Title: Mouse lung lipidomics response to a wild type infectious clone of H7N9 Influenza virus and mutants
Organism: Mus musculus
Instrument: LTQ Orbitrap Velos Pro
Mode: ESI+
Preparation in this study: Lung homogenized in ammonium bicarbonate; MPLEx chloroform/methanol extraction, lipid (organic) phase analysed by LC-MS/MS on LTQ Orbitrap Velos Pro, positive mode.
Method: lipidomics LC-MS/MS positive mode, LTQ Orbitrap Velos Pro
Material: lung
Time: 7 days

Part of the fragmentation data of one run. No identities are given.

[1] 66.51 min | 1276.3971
	601.8193,173
	780.7258,164
	855.0991,208
	903.2814,45
	923.5521,105
	971.5063,70
	1071.0492,48
	1136.0571,71
	1200.3748,999
	1217.8252,125
	1220.0669,95
	1242.1829,35
	1259.9691,237

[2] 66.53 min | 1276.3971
	545.6960,83
	607.2894,76
	616.5480,65
	637.6605,44
	650.5652,35
	669.6917,96
	688.7289,66
	759.6626,85
	816.1378,45
	916.8964,52
	918.0726,35
	927.8518,45
	948.4844,35
	968.0721,142
	968.8704,539
	977.7399,60
	993.2498,86
	1128.9167,114
	1183.9521,51
	1188.9948,38
	1198.8417,57
	1199.5275,999
	1210.8278,61
	1212.8024,50
	1223.2594,45
	1246.8210,90
	1258.5942,158

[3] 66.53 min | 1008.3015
	281.0780,228
	354.8323,588
	429.1484,374
	503.1850,350
	522.6796,138
	551.0370,138
	623.5663,179
	639.4676,106
	698.4973,97
	704.6831,111
	725.6776,123
	726.5441,154
	755.3179,151
	755.9420,101
	774.6343,112
	804.8707,115
	818.7982,101
	837.7585,245
	863.9215,190
	864.8007,113
	866.8060,96
	906.5869,104
	909.1289,510
	911.2050,136
	919.9482,261
	920.7141,108
	925.6332,184
	942.8597,163
	948.1895,254
	950.0635,167
	963.3435,478
	971.9910,167
	973.1337,327
	990.0333,999
	990.9569,451
	991.9242,159

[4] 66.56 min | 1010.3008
	238.2448,174
	253.2675,49
	312.1902,101
	355.1798,73
	429.2391,230
	431.3839,215
	444.9162,69
	485.4896,145
	505.1273,184
	547.4346,172
	561.4849,45
	579.6227,90
	587.7609,96
	646.4569,117
	715.6086,148
	726.8081,59
	738.8197,48
	761.7588,110
	771.2445,57
	811.7720,130
	843.9373,70
	850.9115,71
	864.8961,198
	874.4722,292
	884.1237,91
	920.2689,264
	925.0111,61
	931.8553,85
	950.1300,117
	952.2118,290
	952.9504,96
	968.0455,57
	974.1775,128
	992.1162,999
	992.9285,319
	994.0979,196

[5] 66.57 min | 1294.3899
	355.0479,141
	428.9859,351
	430.1305,131
	437.2418,153
	445.2291,126
	575.5021,423
	576.5493,237
	586.5739,197
	587.5294,242
	597.6332,145
	619.6515,174
	641.6000,245
	691.4203,541
	695.5649,757
	717.6260,221
	719.4020,500
	745.6212,274
	779.7998,563
	905.5767,786
	981.1777,352
	985.7512,138
	996.1924,326
	1077.0411,455
	1106.2614,222
	1123.7450,254
	1148.0448,266
	1177.9885,196
	1199.0082,497
	1216.5350,108
	1233.4122,346
	1245.3284,999
	1250.9556,319
	1264.0941,141
	1276.1309,309
	1276.8989,394
	1277.7174,577

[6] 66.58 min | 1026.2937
	237.1420,92
	247.1123,192
	265.0248,306
	269.0914,144
	277.2469,102
	325.3858,119
	355.2966,103
	373.3597,184
	447.2716,128
	586.4045,170
	591.6906,249
	605.6470,197
	658.5856,106
	689.6981,79
	695.1857,219
	741.5878,163
	769.8842,221
	772.4519,147
	796.7197,238
	838.0007,245
	838.8903,117
	854.8053,172
	863.3834,370
	864.9764,280
	896.5624,178
	939.8477,190
	940.7271,140
	941.8661,192
	966.0571,573
	967.0125,170
	968.0739,341
	976.2408,441
	977.4095,999
	981.8789,218
	1008.6091,392

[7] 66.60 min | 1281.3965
	896.8771,238
	901.7812,87
	932.8999,44
	946.9436,94
	974.6571,340
	1013.9780,85
	1029.6993,57
	1093.6226,58
	1182.2693,83
	1200.2086,110
	1204.4026,999
	1216.4847,139
	1221.2694,181
	1223.1622,28
	1235.9904,179
	1246.1654,101

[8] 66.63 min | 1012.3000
	283.2359,88
	331.6965,74
	355.1312,161
	401.0254,70
	429.3554,66
	433.2497,64
	449.4902,58
	459.6822,76
	577.7218,69
	649.6378,85
	694.4375,63
	746.7198,70
	768.6674,105
	807.0413,76
	837.9308,161
	840.7954,77
	850.9219,60
	861.0048,100
	882.8859,56
	884.1334,97
	897.1782,87
	926.2670,110
	927.9110,84
	934.2308,117
	950.3893,59
	951.1759,76
	952.0892,161
	952.8667,115
	953.9954,155
	967.0332,186
	969.7994,101
	975.8898,101
	980.7399,90
	982.2721,70
	994.2274,999
	995.0594,222

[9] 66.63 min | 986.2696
	267.0044,108
	268.9575,124
	281.0031,530
	282.0325,477
	283.0177,808
	284.0988,349
	284.9954,259
	326.9821,80
	341.0518,161
	342.0199,146
	342.9524,319
	343.9872,233
	344.9902,155
	355.1100,185
	356.0962,216
	357.0370,459
	358.0430,244
	359.0615,284
	360.0475,83
	418.0918,82
	429.0992,264
	430.1025,435
	431.1116,999
	432.0901,725
	433.0903,869
	434.1846,262
	435.0931,113
	504.0977,165
	505.1000,641
	506.1046,672
	507.1267,773
	508.1090,292
	509.2056,185
	839.8143,111
	967.9486,174
	969.2064,455

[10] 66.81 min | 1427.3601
	577.5978,45
	805.7275,21
	851.6459,999
	852.5527,42
	853.5039,38
	879.6953,45
	887.7222,24
	1072.0886,20
	1139.8741,80
	1198.0942,21
	1340.3655,35

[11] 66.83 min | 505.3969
	123.1212,40
	137.0547,63
	205.2537,41
	253.1817,40
	280.9881,470
	282.0273,322
	283.0113,532
	284.0341,49
	295.2006,34
	301.1106,52
	311.2179,40
	343.2101,53
	379.4524,35
	391.3416,61
	393.4402,52
	406.2495,74
	415.3401,37
	416.1170,60
	417.0173,300
	419.3094,34
	421.4540,52
	429.4661,41
	442.2301,79
	445.3397,134
	447.2531,237
	448.2545,47
	460.3319,403
	461.4459,72
	463.3640,83
	469.5327,111
	477.5631,34
	486.4984,51
	487.4715,999
	488.3562,245
	489.1677,81
	496.9991,135

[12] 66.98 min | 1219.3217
	248.9480,147
	269.0464,161
	311.2479,999
	312.1143,272
	341.1506,660
	355.1648,763
	356.0154,324
	357.1875,166
	371.0003,232
	385.1758,175
	387.2956,216
	429.1263,377
	430.0246,169
	431.1310,207
	446.2559,242
	503.1813,224
	568.8072,163
	607.4151,201
	608.2543,253
	681.2483,216
	682.5964,133
	683.2408,280
	757.3673,162
	830.5189,176
	831.3726,241
	882.8782,136
	903.2972,196
	905.4027,469
	965.5228,186
	1080.1556,179
	1139.9650,126
	1186.7993,288
	1187.6110,490
	1188.5117,257
	1202.2010,529
	1211.3340,306

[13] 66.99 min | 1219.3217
	281.0441,317
	311.0598,868
	312.3610,183
	324.9766,359
	325.9485,151
	327.1172,130
	339.1031,189
	341.0349,365
	355.1133,999
	356.0834,325
	371.0773,242
	385.1641,258
	415.0489,170
	429.0374,589
	430.1196,546
	445.1649,209
	459.3094,424
	460.1039,217
	503.2001,434
	504.1752,139
	519.2266,197
	534.1947,171
	607.2178,380
	608.3459,299
	681.2410,333
	682.3062,316
	755.2753,209
	756.3461,205
	801.9574,131
	829.3550,290
	830.3940,402
	904.3925,175
	965.2034,177
	1120.1326,138
	1131.2914,148
	1187.5186,435

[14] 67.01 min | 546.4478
	276.2616,20
	319.3231,25
	335.3492,23
	338.2849,21
	447.3726,999
	474.5465,22
	483.4663,54
	486.4313,21
	488.4151,40
	489.5216,28
	501.5238,41
	511.3687,80
	518.6150,22
	527.8040,78
	528.5396,247
	529.4329,568

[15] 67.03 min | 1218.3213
	267.0694,271
	281.0251,435
	311.0500,947
	341.0953,661
	355.1844,999
	371.0945,544
	372.0220,107
	385.2125,358
	415.2238,113
	429.2119,905
	445.1464,421
	459.2703,620
	503.0986,550
	533.2639,436
	577.2928,79
	586.3131,74
	607.2546,579
	681.3797,299
	697.5369,66
	755.4097,345
	818.7937,76
	829.4290,388
	903.4365,548
	1037.0618,75
	1060.0321,89
	1100.3206,66
	1104.1472,61
	1158.1687,67
	1159.3171,114
	1169.2583,93
	1174.4669,128
	1183.1642,95
	1185.5220,431
	1186.5311,198
	1187.9321,58
	1200.0587,211

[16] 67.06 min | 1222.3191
	268.9212,282
	312.1638,531
	313.2115,469
	327.0034,390
	341.1103,405
	355.2237,480
	356.0917,557
	357.1200,726
	358.2742,296
	371.4267,331
	385.1657,363
	429.1175,504
	446.2304,634
	460.3068,751
	462.3634,282
	505.0343,297
	506.3187,575
	534.3130,389
	535.3152,300
	577.9177,307
	609.3018,754
	611.3499,493
	680.7762,318
	682.3764,669
	832.6489,499
	833.4731,357
	839.8213,300
	893.6383,433
	904.4265,600
	906.9377,999
	1033.6603,348
	1123.0175,368
	1189.4205,972
	1190.1204,435
	1194.4028,358
	1203.9877,663

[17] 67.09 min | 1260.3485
	341.1957,145
	356.1202,214
	448.1236,121
	529.4116,307
	565.5905,131
	625.7040,470
	637.3408,390
	648.8519,742
	653.7083,399
	680.5864,278
	711.8691,459
	736.8172,105
	748.6895,191
	772.5215,225
	824.8274,235
	845.9086,999
	886.7789,320
	981.7858,362
	1008.0206,97
	1010.3730,201
	1029.2192,100
	1041.8546,127
	1092.0509,653
	1098.1200,293
	1201.8013,466
	1202.4440,320
	1218.7494,399
	1227.1145,235
	1232.0730,339
	1233.4769,353
	1240.3159,278
	1243.2675,764
	1244.0972,731

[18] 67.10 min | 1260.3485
	440.4918,789
	509.8200,701
	539.5436,296
	625.5240,350
	632.7184,342
	638.6440,424
	652.6265,573
	683.8081,739
	719.4688,257
	725.4531,451
	728.6948,437
	735.7830,258
	738.7011,488
	839.8284,497
	852.1045,648
	894.0547,405
	899.7942,438
	905.8289,398
	933.1311,999
	969.8196,949
	987.1068,342
	1079.2935,830
	1093.8159,327
	1106.2759,313
	1114.1407,528
	1128.2760,493
	1134.4807,380
	1173.2759,389
	1186.8236,313
	1202.1925,311
	1208.1862,822
	1215.9083,897
	1218.0756,667
	1229.1425,336
	1242.1764,438
	1246.4330,253

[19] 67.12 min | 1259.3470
	380.3354,103
	611.3832,74
	674.6799,111
	695.4370,106
	717.7808,82
	720.5944,75
	822.7747,122
	887.5016,70
	891.8317,98
	910.4806,172
	913.9061,71
	928.5656,96
	968.8910,210
	969.9697,184
	1023.0309,76
	1036.0085,112
	1048.2173,78
	1092.1095,68
	1115.2971,151
	1118.2889,78
	1119.3406,69
	1132.4067,112
	1144.2435,129
	1154.9695,66
	1155.9385,135
	1159.1833,119
	1173.8326,137
	1196.2216,63
	1199.1471,309
	1200.3491,126
	1201.0503,131
	1201.8877,98
	1224.3905,65
	1241.3523,519
	1242.0347,81
	1259.3420,999

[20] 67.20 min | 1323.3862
	112.9994,41
	163.0602,83
	209.1661,45
	221.0826,62
	223.0617,99
	237.0776,999
	238.0784,179
	239.0765,82
	241.0962,45
	325.6875,48
	487.1575,51
	646.3037,45
	713.0392,38
	734.6912,41
	796.6735,41
	827.3452,38
	847.5609,38
	908.4828,50
	991.4945,39
	1244.0701,50
	1259.1890,42
	1298.4596,102

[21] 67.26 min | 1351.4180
	325.0530,47
	339.3683,154
	593.3948,119
	633.6624,105
	1051.2197,31
	1066.9122,39
	1151.4553,37
	1152.3557,69
	1259.2441,77
	1263.3713,125
	1269.0801,161
	1273.7397,116
	1274.4381,999
	1292.1707,173
	1302.2618,118
	1303.5714,131
	1305.6660,143
	1333.1364,497

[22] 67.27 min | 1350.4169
	459.1980,22
	536.0948,69
	544.5051,23
	598.7573,94
	698.7058,40
	729.8842,32
	806.8059,51
	810.7549,22
	839.7267,42
	851.8372,41
	863.8517,56
	907.7898,26
	937.0840,31
	951.3671,95
	977.6007,34
	1028.1111,46
	1032.0583,42
	1050.3158,49
	1051.3727,105
	1127.0726,22
	1166.7815,40
	1192.1439,81
	1234.6472,22
	1259.8065,30
	1273.4773,999
	1287.0719,43
	1289.4357,38
	1290.5166,58
	1292.4849,58
	1315.7129,48
	1318.2507,67
	1331.4268,44
	1332.6276,49
	1333.6416,62

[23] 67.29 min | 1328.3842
	1277.6561,23
	1279.3026,999

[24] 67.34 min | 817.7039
	184.0321,999
	184.9766,135
	185.9948,28
	576.6096,30
	798.8027,105
	799.8285,159
	800.7640,66

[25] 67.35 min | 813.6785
	184.0052,999
	184.7922,32
	628.6010,172
	753.6033,62
	754.6907,33
	795.7745,231

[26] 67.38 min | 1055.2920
	149.0438,958
	167.0541,195
	221.0827,917
	222.0843,230
	223.0788,90
	225.0414,599
	226.0421,134
	227.0366,78
	239.0931,415
	240.0941,92
	266.9968,80
	281.0494,690
	282.0498,213
	283.0466,150
	285.0081,374
	286.0065,77
	287.0047,94
	299.0596,814
	300.0594,282
	301.0577,233
	341.0154,350
	342.0161,156
	343.0160,79
	344.9726,196
	345.9733,76
	355.0673,999
	356.0681,425
	357.0653,337
	359.0262,605
	360.0272,237
	361.0237,180
	415.0339,227
	416.0374,97
	417.0330,152
	418.9941,68
	429.0883,76

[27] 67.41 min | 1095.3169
	458.5132,62
	535.5640,63
	541.6108,64
	553.2878,65
	571.6318,81
	582.8990,56
	646.7874,100
	756.8971,58
	766.8080,71
	784.0000,61
	804.9620,70
	837.7241,142
	853.7363,82
	863.8937,66
	881.1146,90
	892.5173,86
	902.0745,59
	911.9406,54
	951.2382,83
	966.0747,79
	966.8651,88
	976.9740,80
	980.9906,73
	989.2441,77
	1008.0525,116
	1010.0687,83
	1033.3281,89
	1034.2922,83
	1034.9884,90
	1035.9093,187
	1051.1624,56
	1059.7428,136
	1063.7609,115
	1065.1880,63
	1077.1080,999
	1078.0748,398

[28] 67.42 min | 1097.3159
	447.4510,57
	452.5305,60
	465.0009,70
	470.4549,73
	515.7315,72
	563.0394,61
	571.4820,78
	574.6210,58
	615.8071,114
	628.9937,106
	642.4130,71
	706.5684,353
	734.6007,138
	769.3541,98
	791.8195,99
	819.8022,134
	830.6200,56
	838.7944,287
	868.8015,122
	875.9584,127
	913.8584,70
	947.8479,69
	980.2264,162
	997.3085,73
	1008.1670,79
	1009.2844,132
	1012.9547,86
	1018.0400,134
	1037.0936,204
	1038.9624,405
	1048.7892,93
	1057.4431,64
	1069.2159,123
	1079.2029,999
	1080.2769,549
	1081.7875,69

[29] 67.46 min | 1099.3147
	230.9666,103
	250.8979,118
	355.1299,218
	356.2469,152
	644.5145,106
	692.0562,194
	727.8583,133
	732.4248,133
	779.8451,113
	785.8877,136
	814.6571,310
	827.7538,111
	837.9749,225
	850.8668,110
	897.3983,161
	904.9430,104
	936.2662,135
	954.9794,123
	970.9580,142
	978.2975,107
	991.2925,141
	993.3782,278
	1008.0775,345
	1009.0571,162
	1013.5564,237
	1021.6636,158
	1025.1718,142
	1025.8794,216
	1039.1478,139
	1040.0099,104
	1053.5962,264
	1055.0248,154
	1066.8888,108
	1068.9740,121
	1081.3546,999
	1082.0686,266

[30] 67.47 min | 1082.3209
	281.0998,179
	355.0666,197
	429.4136,182
	430.2134,442
	496.3676,343
	504.2711,352
	506.4126,999
	552.6068,184
	700.4268,114
	724.6805,175
	767.8593,239
	775.7670,116
	802.9025,117
	809.6552,140
	813.9508,146
	837.9584,214
	840.0636,132
	900.0038,158
	981.0262,145
	997.9265,139
	1006.6433,143
	1008.8572,222
	1019.7286,122
	1021.0647,404
	1022.1066,461
	1023.6615,217
	1024.9592,423
	1027.8811,160
	1038.5667,162
	1040.8846,275
	1048.8372,293
	1050.9769,158
	1065.1455,845
	1066.1641,504
	1066.8156,163
	1082.3108,181

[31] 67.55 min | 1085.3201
	268.0141,116
	282.0443,119
	355.1055,299
	355.7998,128
	357.0255,281
	406.4972,227
	438.2776,155
	505.1427,397
	506.5406,104
	508.4851,541
	509.3218,45
	716.5115,167
	718.0751,54
	750.6403,101
	759.3302,103
	805.5073,114
	833.2415,164
	837.7394,101
	879.5864,120
	898.0483,152
	923.9603,129
	943.6311,87
	948.9059,95
	958.1658,155
	965.9055,621
	967.8346,56
	997.1561,229
	999.8062,631
	1022.1047,169
	1024.9845,231
	1039.9092,397
	1045.4158,487
	1067.1855,999
	1068.1552,94
	1069.8617,63

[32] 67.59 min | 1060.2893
	149.0439,999
	150.0433,261
	151.0403,341
	167.0539,210
	221.0828,712
	222.0830,345
	223.0789,499
	225.0412,509
	226.0410,204
	227.0373,416
	239.0927,375
	241.0903,183
	281.0480,431
	282.0495,298
	283.0461,491
	284.0500,167
	285.0067,238
	286.0084,198
	287.0049,349
	299.0603,591
	300.0608,397
	301.0572,541
	302.0572,244
	343.0127,331
	344.0140,207
	346.9728,212
	355.0676,573
	356.0684,443
	357.0654,883
	358.0653,464
	359.0593,426
	360.0300,211
	361.0235,579
	362.0248,261
	417.0333,204
	418.0325,163

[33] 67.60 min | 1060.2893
	250.9277,75
	267.0296,143
	269.0364,149
	280.9807,278
	282.0076,275
	282.9914,460
	283.9703,177
	285.0007,122
	340.9924,85
	342.0677,113
	342.9895,186
	344.0454,88
	345.0643,97
	355.0485,496
	356.0482,549
	357.0492,999
	358.0297,641
	359.0348,407
	360.0792,126
	417.0634,79
	429.1283,126
	430.1071,205
	431.0580,415
	432.1727,345
	433.1575,267
	434.0575,89
	503.1850,79
	504.1483,147
	505.1184,323
	506.0815,266
	507.1043,271
	508.1940,146
	509.2728,73
	581.1874,86
	1027.1332,124
	1043.2219,253

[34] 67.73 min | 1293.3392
	136.8301,47
	149.9539,53
	170.0044,58
	213.1473,66
	213.7959,61
	237.0778,999
	238.0782,209
	251.7405,61
	290.8190,55
	311.0959,69
	339.0745,48
	512.4486,48
	588.9813,65
	618.7444,50
	665.4766,72
	901.9009,56
	1008.8837,54
	1076.7579,49
	1106.0338,51
	1143.3237,58
	1185.1652,50
	1244.0822,72

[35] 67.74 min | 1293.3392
	281.1439,248
	311.2596,664
	312.0154,374
	324.8474,190
	342.0322,387
	355.0589,999
	356.2111,263
	357.1182,583
	371.1650,411
	385.1201,328
	386.2441,227
	429.1362,720
	430.2026,563
	431.1870,642
	447.2404,275
	461.2961,203
	533.3333,469
	534.1041,162
	535.2278,254
	604.8960,251
	607.4332,336
	608.2925,839
	681.1940,224
	682.2611,550
	683.2404,177
	755.3983,286
	757.3461,193
	830.5454,175
	903.6031,186
	904.3556,191
	905.3593,359
	978.4442,214
	1261.2954,505
	1262.2782,339
	1265.5663,180
	1276.3718,179

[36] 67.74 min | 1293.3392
	134.8618,50
	223.0628,98
	237.0775,999
	238.0773,225
	311.0913,87
	325.6958,55
	385.8258,54
	651.8441,55
	701.2905,56
	705.2166,57
	712.2525,67
	868.0258,61
	1117.6550,57
	1236.1050,69
	1244.0906,88
	1263.1332,63

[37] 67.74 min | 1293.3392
	266.8361,93
	281.0533,439
	311.2327,434
	312.1510,361
	341.2747,117
	341.9388,227
	355.1113,999
	371.1403,396
	372.2279,117
	385.1915,336
	386.0305,361
	415.1320,120
	416.2908,100
	429.0837,295
	430.2128,194
	445.2359,260
	459.0935,105
	460.1274,128
	504.2375,168
	533.2745,356
	577.9026,96
	607.3024,406
	608.0868,94
	681.3930,125
	682.3779,250
	755.5374,353
	756.3331,272
	829.3663,89
	830.4277,216
	837.8821,118
	904.2909,150
	977.3771,324
	978.3374,278
	1232.4928,208
	1260.8545,407
	1261.5111,343

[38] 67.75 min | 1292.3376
	266.9987,144
	281.1002,292
	295.0601,62
	311.1226,999
	325.0016,91
	341.0682,352
	355.1411,853
	371.1624,366
	385.2253,260
	387.3673,73
	415.0459,115
	429.0895,626
	429.9519,65
	439.3221,74
	445.0565,521
	459.1872,356
	503.2176,414
	533.2812,245
	607.2278,291
	681.2427,472
	683.4395,85
	708.9228,67
	755.2440,269
	829.3866,272
	903.3003,414
	977.3217,318
	1034.9761,78
	1039.7510,68
	1178.3250,76
	1225.9240,73
	1231.5037,87
	1243.3634,106
	1259.6693,303
	1260.4862,332
	1273.5082,104
	1274.3821,273

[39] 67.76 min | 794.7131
	493.4723,222
	494.4939,590
	495.4993,515
	496.4954,210
	497.4897,187
	519.5420,97
	520.4956,260
	521.5293,548
	522.5287,999
	523.5113,909
	524.2092,41
	547.5432,187
	548.5250,677
	549.5371,718
	550.5690,236
	551.5621,241
	575.5677,59
	576.5623,268
	577.5516,370
	603.5402,33
	604.6184,173
	605.5681,230
	653.6476,65
	735.5654,22
	759.8014,34
	776.7515,143
	777.7798,462

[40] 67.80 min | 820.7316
	93.0695,72
	95.0852,288
	96.0884,82
	97.1008,138
	107.0851,61
	109.1007,182
	110.1039,49
	111.1161,91
	121.1005,245
	122.1039,62
	123.1161,133
	135.1161,210
	136.1193,105
	137.1314,79
	149.1314,104
	184.0721,810
	185.0756,210
	186.0764,131
	219.2094,84
	220.2127,70
	237.2199,174
	238.2231,168
	266.2551,48
	519.4414,51
	520.4401,175
	521.4454,216
	522.4558,136
	523.4601,132
	547.4677,258
	548.4720,900
	549.4752,999
	574.4871,80
	575.4928,109
	576.5028,128
	577.5073,146
	603.5203,53
